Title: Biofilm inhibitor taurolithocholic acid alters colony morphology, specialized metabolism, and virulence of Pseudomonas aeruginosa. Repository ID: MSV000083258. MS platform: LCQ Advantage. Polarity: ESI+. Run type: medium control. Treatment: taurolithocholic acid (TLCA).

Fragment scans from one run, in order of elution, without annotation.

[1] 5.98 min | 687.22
431.74 [100], 430.80 [82], 429.76 [68], 359.56 [23], 428.72 [22], 361.38 [20], 360.49 [19], 358.64 [18], 357.02 [9], 355.75 [5].

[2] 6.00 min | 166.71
166.80 [100], 148.67 [52], 119.73 [20], 138.71 [9], 120.68 [7], 124.56 [5], 106.79 [3], 164.95 [3], 149.71 [3], 146.13 [2].

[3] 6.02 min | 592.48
465.77 [100], 548.03 [98], 403.54 [93], 592.69 [83], 479.62 [78], 354.61 [41], 511.49 [29], 577.95 [21], 337.86 [18], 448.02 [14].

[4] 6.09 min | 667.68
383.28 [100], 439.75 [85], 667.71 [70], 229.71 [30], 593.02 [29], 636.50 [22], 648.84 [10].

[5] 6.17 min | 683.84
428.71 [100], 358.39 [26], 354.80 [15], 460.76 [5], 284.74 [5], 224.77 [4], 455.11 [3], 683.89 [3], 459.86 [3].

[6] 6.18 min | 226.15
208.79 [100], 225.91 [36], 162.66 [4], 180.65 [3], 207.34 [3], 179.81 [3].

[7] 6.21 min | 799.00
738.63 [100], 590.65 [76], 680.17 [18], 737.68 [15], 784.19 [15], 687.31 [12], 223.26 [12], 548.62 [12], 763.18 [11], 415.18 [11].

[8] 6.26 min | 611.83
355.76 [100], 354.79 [74], 356.74 [34], 593.58 [18], 387.54 [11], 238.53 [10], 611.81 [10], 372.95 [9], 284.73 [9], 371.71 [8].

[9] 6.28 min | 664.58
607.99 [100], 563.29 [20], 552.13 [16], 664.62 [16], 446.11 [13], 649.53 [13], 590.07 [11], 442.60 [10], 606.90 [9], 635.76 [7].

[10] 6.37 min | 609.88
354.75 [100], 284.64 [16], 298.54 [12], 386.39 [9], 370.60 [9], 609.87 [6], 238.47 [6], 372.51 [4], 576.74 [4], 371.79 [3].

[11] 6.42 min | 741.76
740.11 [100], 594.55 [95], 583.77 [89], 356.00 [65], 635.53 [62], 647.95 [37], 253.78 [37], 524.02 [36], 637.50 [30], 239.61 [28].

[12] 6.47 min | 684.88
428.78 [100], 429.77 [33], 358.43 [30], 354.74 [15], 359.44 [8], 355.86 [6], 428.11 [5], 666.52 [4], 284.75 [4], 444.72 [3].

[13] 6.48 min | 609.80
354.77 [100], 284.65 [18], 298.48 [14], 370.75 [7], 238.50 [6], 609.77 [6], 576.70 [5], 372.35 [5], 592.68 [4], 386.64 [3].

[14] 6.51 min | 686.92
430.77 [100], 428.77 [52], 429.76 [44], 431.82 [17], 360.46 [12], 685.17 [12], 358.57 [12], 359.59 [9], 356.82 [9], 355.79 [9].

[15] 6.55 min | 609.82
354.78 [100], 284.62 [15], 298.50 [13], 370.59 [8], 386.43 [7], 372.43 [7], 238.64 [6], 576.63 [4], 609.86 [3], 268.84 [3].

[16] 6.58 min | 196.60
196.91 [100], 163.59 [95], 181.37 [75], 178.75 [70], 112.83 [14], 122.89 [14], 168.76 [10], 177.92 [8], 150.74 [7], 85.82 [5].

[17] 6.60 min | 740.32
666.80 [100], 595.45 [82], 626.78 [81], 499.21 [69], 467.68 [60], 518.69 [44], 710.58 [38], 511.16 [28], 726.05 [22], 592.04 [22].

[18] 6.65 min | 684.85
428.76 [100], 429.77 [24], 358.45 [19], 354.78 [9], 359.44 [9], 666.54 [4], 444.91 [3], 355.79 [3], 284.76 [3], 460.34 [2].

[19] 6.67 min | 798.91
516.29 [100], 236.67 [85], 798.64 [78], 590.00 [63], 590.87 [60], 291.55 [53], 444.25 [36], 739.05 [34], 766.99 [31], 781.04 [28].

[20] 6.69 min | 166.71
166.85 [100], 148.74 [57], 119.76 [19], 106.91 [13], 149.75 [10], 120.87 [6], 138.53 [6], 83.65 [4], 124.65 [4], 104.85 [4].

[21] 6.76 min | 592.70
465.37 [100], 592.74 [86], 479.56 [83], 458.49 [49], 297.82 [43], 501.30 [35], 404.11 [34], 516.93 [30], 384.95 [27], 560.79 [24].

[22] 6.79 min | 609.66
354.74 [100], 284.61 [19], 298.53 [15], 238.51 [8], 372.26 [7], 370.75 [5], 268.82 [4], 576.65 [3], 414.79 [3], 488.69 [3].

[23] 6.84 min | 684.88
428.76 [100], 429.74 [36], 358.55 [19], 354.75 [11], 359.50 [7], 444.81 [6], 355.95 [4], 357.89 [3], 684.65 [2], 666.52 [2].

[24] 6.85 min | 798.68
738.87 [100], 589.70 [84], 515.69 [49], 790.87 [43], 786.49 [42], 441.22 [32], 737.19 [30], 542.73 [29], 426.65 [29], 737.96 [26].

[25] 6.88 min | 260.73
260.85 [100], 242.61 [31], 135.82 [5], 224.66 [4], 182.48 [4], 232.70 [4], 227.76 [3], 184.50 [3], 245.31 [2], 130.97 [2].

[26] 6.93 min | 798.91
590.02 [100], 298.47 [82], 515.89 [78], 721.76 [77], 781.07 [76], 440.18 [54], 708.99 [51], 364.02 [40], 723.00 [39], 738.31 [38].

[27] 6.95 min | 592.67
515.85 [100], 505.43 [98], 465.51 [66], 592.90 [48], 479.35 [33], 421.38 [30], 447.87 [30], 486.51 [29], 490.56 [26], 545.55 [20].

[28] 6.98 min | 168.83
108.74 [100], 168.86 [75], 150.63 [69], 122.86 [14], 85.70 [11], 140.70 [10], 83.71 [10], 151.56 [8], 149.15 [5], 126.56 [4].

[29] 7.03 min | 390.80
148.86 [100], 278.68 [70], 166.70 [47], 260.38 [19], 112.44 [4], 166.00 [4], 278.04 [3], 180.72 [3], 259.39 [3], 149.64 [3].

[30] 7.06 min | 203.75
186.50 [100], 168.65 [24], 203.87 [8], 184.82 [3].

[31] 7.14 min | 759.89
298.49 [100], 503.73 [55], 299.51 [47], 502.70 [44], 300.48 [29], 504.61 [27], 428.68 [25], 429.69 [24], 358.60 [18], 741.59 [14].

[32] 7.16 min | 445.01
428.64 [100], 358.37 [56], 357.74 [13], 430.31 [12], 444.88 [12], 371.48 [9], 380.23 [9], 417.04 [8], 359.88 [7], 342.66 [6].

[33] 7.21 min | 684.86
428.79 [100], 358.53 [26], 429.79 [19], 354.76 [11], 359.45 [6], 683.17 [5], 444.63 [4], 355.85 [3], 298.45 [3], 666.77 [3].

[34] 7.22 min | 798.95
589.90 [100], 737.94 [87], 512.21 [66], 798.76 [64], 515.65 [53], 603.84 [51], 426.67 [47], 590.82 [47], 722.09 [39], 686.77 [37].

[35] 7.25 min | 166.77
166.84 [100], 148.65 [46], 138.78 [17], 119.85 [9], 149.77 [7], 108.59 [6], 104.63 [6], 120.85 [6], 135.05 [5], 83.73 [4].

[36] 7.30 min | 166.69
166.85 [100], 148.70 [51], 149.75 [6], 138.88 [5], 108.78 [5], 120.85 [5], 138.28 [5], 152.64 [4], 119.86 [4], 106.72 [4].

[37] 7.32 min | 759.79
298.49 [100], 503.75 [81], 299.53 [44], 502.77 [40], 428.75 [31], 358.45 [30], 429.79 [29], 359.44 [16], 504.68 [14], 300.56 [13].

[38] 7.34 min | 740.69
554.65 [100], 428.99 [42], 498.80 [39], 364.64 [38], 740.92 [30], 649.05 [28], 581.86 [27], 508.57 [24], 731.36 [20], 544.51 [17].

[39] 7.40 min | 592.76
592.84 [100], 472.35 [89], 465.44 [65], 479.95 [62], 403.63 [59], 452.62 [45], 545.98 [37], 553.38 [34], 488.60 [32], 352.78 [27].

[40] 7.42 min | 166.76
166.87 [100], 148.84 [36], 149.75 [11], 138.83 [7], 120.83 [5], 147.59 [4], 106.69 [3], 124.60 [3], 164.14 [2], 69.63 [2].

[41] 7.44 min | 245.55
245.87 [100], 227.75 [86], 180.96 [48], 226.65 [43], 228.73 [19], 182.03 [12], 159.74 [12], 169.07 [12], 216.70 [10], 212.57 [10].

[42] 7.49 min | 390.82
148.87 [100], 278.65 [72], 166.65 [52], 260.45 [21], 259.73 [4], 112.75 [4].

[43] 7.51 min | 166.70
166.87 [100], 148.70 [67], 138.89 [14], 119.78 [13], 149.79 [10], 106.73 [9], 120.88 [7], 83.69 [5], 164.26 [4], 152.50 [3].

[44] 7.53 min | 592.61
465.30 [100], 479.74 [93], 574.16 [56], 545.61 [31], 562.28 [23], 403.95 [20], 291.91 [16], 443.91 [16], 508.03 [16], 560.81 [14].

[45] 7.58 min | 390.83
148.86 [100], 278.66 [85], 166.64 [53], 260.55 [24], 259.75 [5], 277.90 [4], 180.58 [2].

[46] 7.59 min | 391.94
278.64 [100], 148.89 [85], 260.37 [53], 166.66 [31], 112.35 [8], 259.53 [6], 277.76 [3], 258.80 [3], 149.74 [2].

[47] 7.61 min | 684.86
428.74 [100], 429.83 [16], 354.78 [13], 358.29 [13], 359.53 [7], 297.99 [4], 683.19 [4], 444.56 [2].

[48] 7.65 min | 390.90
148.88 [100], 278.62 [74], 166.63 [53], 260.41 [15], 112.51 [4], 259.44 [4].

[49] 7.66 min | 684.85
428.78 [100], 429.83 [18], 358.45 [14], 354.75 [9], 359.53 [7], 298.52 [3], 372.57 [2], 666.84 [2].

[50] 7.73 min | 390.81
148.89 [100], 278.63 [86], 166.64 [49], 260.38 [23], 112.51 [5], 259.54 [3].

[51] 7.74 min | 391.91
278.63 [100], 148.88 [74], 260.37 [42], 166.69 [34], 112.52 [6], 258.51 [3], 277.47 [3], 259.41 [2].

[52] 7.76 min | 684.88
428.77 [100], 429.80 [27], 358.53 [17], 359.45 [14], 354.75 [9], 683.11 [4], 444.61 [4], 356.02 [3], 284.46 [3], 460.29 [2].

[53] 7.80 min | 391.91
278.66 [100], 148.89 [77], 260.43 [43], 166.67 [34], 259.17 [5], 259.81 [5], 112.63 [4], 277.85 [3], 149.88 [2].

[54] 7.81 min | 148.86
148.88 [100], 129.83 [7], 131.61 [5], 147.01 [2], 130.69 [2], 58.10 [2], 120.81 [2], 116.52 [2], 134.30 [2], 106.77 [1].

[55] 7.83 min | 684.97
428.77 [100], 429.77 [37], 358.48 [21], 354.77 [11], 359.51 [8], 355.76 [6], 372.37 [5], 684.82 [4], 284.55 [3], 683.06 [3].

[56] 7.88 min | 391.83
278.67 [100], 148.84 [86], 260.41 [45], 166.65 [39], 259.66 [8], 112.56 [5], 358.68 [3], 258.57 [2].

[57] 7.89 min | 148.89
148.82 [100], 130.64 [6], 102.72 [3], 116.49 [2], 131.66 [2], 106.67 [2], 85.89 [2], 120.76 [1], 132.83 [1], 80.89 [1].

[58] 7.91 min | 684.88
428.77 [100], 429.82 [34], 358.47 [21], 354.78 [18], 359.50 [10], 444.74 [4], 372.68 [3], 666.66 [3], 650.67 [3], 238.41 [2].

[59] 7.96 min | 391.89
278.66 [100], 148.87 [73], 260.46 [54], 166.64 [34], 259.79 [9], 112.58 [8], 258.63 [4], 277.50 [3].

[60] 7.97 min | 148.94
148.87 [100], 130.34 [5], 104.66 [2], 120.73 [1], 134.70 [1], 131.68 [1], 72.75 [1].

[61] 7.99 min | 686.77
430.77 [100], 429.83 [45], 428.79 [45], 358.39 [13], 360.44 [12], 356.83 [8], 359.55 [8], 354.82 [6], 355.87 [6], 668.40 [4].

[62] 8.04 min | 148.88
148.80 [100], 130.73 [6], 120.83 [6], 106.50 [2], 89.62 [2], 72.56 [2], 134.90 [2], 116.57 [2], 122.90 [2], 70.59 [1].

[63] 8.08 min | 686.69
430.78 [100], 429.92 [53], 428.78 [49], 358.36 [18], 360.45 [15], 356.82 [10], 359.50 [9], 354.85 [7], 668.52 [6], 355.76 [5].

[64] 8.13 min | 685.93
429.80 [100], 428.80 [75], 430.77 [45], 359.42 [22], 358.38 [22], 360.47 [15], 355.85 [9], 354.75 [8], 356.94 [8], 667.51 [6].

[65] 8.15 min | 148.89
148.82 [100], 130.56 [6], 131.69 [5], 104.92 [4], 137.95 [3], 120.40 [2], 106.74 [2], 72.88 [1], 129.89 [1], 102.88 [1].

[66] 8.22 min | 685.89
429.79 [100], 428.72 [58], 430.77 [44], 358.56 [29], 359.61 [24], 360.52 [16], 356.78 [9], 354.99 [7], 445.79 [7], 446.77 [5].

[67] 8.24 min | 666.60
459.91 [100], 448.92 [86], 580.29 [68], 554.63 [58], 666.51 [44], 604.23 [40], 608.91 [38], 490.21 [37], 523.75 [37], 526.57 [34].

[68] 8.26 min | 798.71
737.91 [100], 617.29 [98], 738.94 [66], 443.50 [66], 679.79 [58], 589.91 [51], 766.89 [49], 583.73 [43], 298.28 [37], 697.45 [35].

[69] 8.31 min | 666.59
666.82 [100], 630.71 [79], 526.17 [63], 443.32 [46], 564.84 [43], 610.25 [39], 354.53 [36], 529.31 [29], 554.20 [19], 469.04 [18].

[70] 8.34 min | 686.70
430.74 [100], 428.84 [48], 429.80 [33], 358.53 [16], 360.46 [10], 356.90 [7], 359.75 [7], 354.89 [6], 446.70 [6], 356.06 [5].

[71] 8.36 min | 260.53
260.90 [100], 242.58 [49], 135.71 [9], 214.77 [7], 224.46 [7], 232.86 [6], 182.75 [6], 231.51 [5], 196.48 [4], 228.56 [4].

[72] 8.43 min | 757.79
298.51 [100], 502.70 [59], 358.37 [34], 428.77 [34], 297.78 [13], 266.80 [13], 282.46 [11], 414.75 [9], 354.67 [7], 342.34 [4].

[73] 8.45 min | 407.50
389.85 [100], 278.65 [83], 164.75 [81], 388.63 [71], 308.65 [53], 321.68 [50], 392.93 [40], 294.76 [36], 166.69 [35], 348.72 [35].

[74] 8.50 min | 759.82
298.42 [100], 503.72 [63], 502.77 [46], 299.52 [43], 429.78 [32], 428.80 [29], 741.66 [14], 359.41 [12], 504.76 [11], 358.65 [9].

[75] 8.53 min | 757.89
298.42 [100], 502.63 [45], 358.32 [30], 428.75 [29], 282.44 [10], 312.49 [7], 354.83 [6], 414.76 [6], 266.82 [5], 342.23 [4].

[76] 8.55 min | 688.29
430.79 [100], 432.71 [86], 431.77 [43], 360.54 [28], 429.78 [24], 361.64 [18], 359.45 [17], 357.68 [12], 428.70 [12], 356.77 [9].

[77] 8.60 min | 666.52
633.62 [100], 637.14 [94], 562.74 [81], 578.14 [71], 651.66 [66], 344.27 [57], 583.80 [51], 653.96 [47], 648.68 [30], 610.21 [26].

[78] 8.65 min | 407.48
278.41 [100], 388.66 [100], 164.84 [96], 389.64 [87], 166.61 [64], 148.92 [49], 315.25 [48], 363.62 [35], 340.25 [34], 292.18 [32].

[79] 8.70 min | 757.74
298.48 [100], 502.67 [37], 358.33 [27], 428.77 [26], 266.68 [8], 297.51 [8], 354.75 [8], 344.55 [7], 414.73 [7], 342.21 [6].

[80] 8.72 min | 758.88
298.48 [100], 502.69 [75], 428.76 [43], 358.50 [14], 503.68 [14], 299.52 [13], 429.70 [10], 359.46 [6], 282.50 [6], 357.69 [5].

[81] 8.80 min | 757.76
298.42 [100], 502.67 [44], 428.72 [31], 358.39 [28], 266.72 [12], 282.47 [9], 344.33 [6], 414.72 [5], 354.88 [5], 297.46 [5].

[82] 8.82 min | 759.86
298.48 [100], 503.70 [52], 299.48 [41], 502.71 [37], 428.74 [31], 504.79 [25], 429.78 [23], 359.41 [17], 300.45 [13], 358.39 [13].

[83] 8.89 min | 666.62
666.92 [100], 609.93 [83], 630.96 [58], 646.28 [58], 526.58 [49], 464.54 [36], 550.69 [10], 592.33 [7].

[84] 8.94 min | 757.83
298.50 [100], 502.74 [63], 428.69 [33], 358.35 [20], 266.75 [13], 297.66 [10], 282.46 [8], 312.49 [5], 414.78 [4], 563.06 [4].

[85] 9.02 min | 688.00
430.74 [100], 432.85 [77], 431.80 [58], 360.49 [44], 429.83 [36], 358.71 [19], 359.49 [14], 357.86 [11], 356.27 [9], 669.42 [9].

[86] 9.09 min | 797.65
298.70 [100], 778.72 [75], 740.84 [64], 789.01 [61], 442.98 [40], 766.82 [37], 757.82 [35], 734.82 [31], 593.18 [29], 651.47 [22].

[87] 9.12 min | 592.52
479.78 [100], 465.68 [85], 490.85 [56], 573.89 [47], 479.16 [40], 367.71 [27], 592.76 [24], 560.02 [20], 451.30 [13], 409.81 [13].

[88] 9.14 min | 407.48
388.86 [100], 278.23 [58], 393.35 [53], 148.84 [51], 294.52 [46], 278.87 [42], 381.46 [41], 362.17 [41], 389.85 [37], 292.39 [36].

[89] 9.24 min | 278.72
204.52 [100], 166.69 [93], 278.89 [83], 148.74 [69], 260.82 [25], 250.85 [23], 241.62 [13], 242.46 [10], 234.84 [9], 195.38 [8].

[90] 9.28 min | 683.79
428.76 [100], 358.45 [49], 357.63 [13], 683.81 [9], 354.73 [8], 298.66 [6], 342.50 [6], 284.69 [5], 666.18 [5], 294.66 [4].

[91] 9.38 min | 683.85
428.68 [100], 358.47 [27], 354.83 [18], 284.57 [4], 298.58 [4], 683.80 [4], 460.21 [3], 357.31 [3], 268.74 [3], 372.23 [3].

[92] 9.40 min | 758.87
298.45 [100], 502.71 [63], 428.76 [26], 358.41 [16], 299.45 [11], 503.71 [8], 282.59 [6], 429.79 [5], 359.43 [5], 280.90 [5].

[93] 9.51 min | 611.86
354.77 [100], 355.80 [90], 356.79 [55], 593.43 [24], 372.78 [23], 298.58 [19], 611.80 [19], 371.76 [16], 370.59 [12], 609.97 [11].

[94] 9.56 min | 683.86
428.76 [100], 358.33 [41], 354.59 [13], 446.38 [3], 683.72 [3], 386.54 [3], 284.61 [3], 312.70 [3], 282.53 [2], 342.29 [2].

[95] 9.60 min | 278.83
166.61 [100], 148.78 [83], 204.57 [81], 279.00 [52], 260.79 [26], 234.65 [11], 259.76 [11], 180.81 [10], 250.23 [10], 203.83 [10].

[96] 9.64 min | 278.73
204.45 [100], 166.64 [64], 278.85 [51], 260.55 [36], 148.84 [35], 250.67 [14], 259.64 [13], 209.69 [13], 263.55 [12], 242.80 [10].

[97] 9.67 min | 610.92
354.79 [100], 355.79 [61], 298.57 [18], 610.80 [15], 370.62 [14], 238.53 [11], 285.58 [7], 386.67 [7], 592.56 [7], 372.48 [7].

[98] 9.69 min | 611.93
354.74 [100], 356.76 [93], 355.78 [55], 611.71 [20], 285.50 [15], 298.50 [13], 610.10 [13], 374.39 [11], 387.94 [10], 372.68 [9].

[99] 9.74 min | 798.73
721.72 [100], 515.85 [93], 656.81 [38], 426.08 [38], 769.02 [38], 590.20 [38], 589.59 [35], 250.98 [35], 763.38 [30], 667.63 [27].

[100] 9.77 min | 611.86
355.77 [100], 354.72 [98], 356.77 [60], 371.76 [31], 593.64 [17], 370.79 [14], 372.84 [14], 285.63 [12], 577.66 [12], 299.39 [10].
